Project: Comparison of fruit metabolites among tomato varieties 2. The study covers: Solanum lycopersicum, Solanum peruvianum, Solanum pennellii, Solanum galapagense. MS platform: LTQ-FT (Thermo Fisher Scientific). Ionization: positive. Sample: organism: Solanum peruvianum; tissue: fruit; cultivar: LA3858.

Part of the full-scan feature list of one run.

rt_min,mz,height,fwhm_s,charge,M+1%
19.72,666.391,2.3e5,11,1,33
19.72,1287.618,1.7e5,7,-,-
19.72,142.098,1.1e5,11,-,-
19.72,651.316,1.0e5,16,2,55
19.75,1204.583,1.2e5,11,2,121
19.78,534.787,2.3e6,8,2,56
19.78,612.414,1.3e6,8,-,-
19.78,1068.574,8.6e5,8,-,-
19.78,295.103,1.2e5,14,-,-
19.82,668.409,3.0e5,18,1,22
19.85,562.783,4.2e5,20,2,50
19.89,570.779,1.4e6,6,1,16
19.89,594.407,9.7e5,8,1,33
19.89,525.782,9.2e5,8,-,-
19.89,684.403,9.0e5,8,1,32
19.89,1124.568,2.8e5,20,1,60
19.89,730.711,1.0e5,14,-,-
19.89,489.754,8.3e4,6,-,-
19.92,554.784,3.7e6,8,2,55
19.92,652.411,2.8e6,8,1,36
19.92,1108.573,2.1e6,8,1,59
19.92,457.159,8.0e5,31,-,-
19.92,563.299,2.9e5,10,-,-
19.92,473.758,1.4e5,8,-,-
19.92,295.104,1.3e5,21,-,-
19.92,1109.514,1.3e5,8,-,-
19.95,976.525,1.5e6,8,1,53
19.95,490.358,1.9e5,8,-,-
19.95,555.276,8.6e4,8,-,-
19.99,610.400,1.5e6,6,-,-
19.99,1066.561,4.7e5,6,-,-
19.99,731.044,9.6e4,10,-,-
19.99,725.375,8.8e4,14,3,104
20.02,533.778,2.1e6,6,1,17
20.02,542.293,5.5e5,6,-,-
20.05,563.790,2.5e5,12,-,-
20.11,1050.561,4.7e6,7,1,63
20.11,525.780,4.3e6,7,2,57
20.11,594.404,3.8e6,7,1,40
20.11,611.165,1.5e6,7,1,18
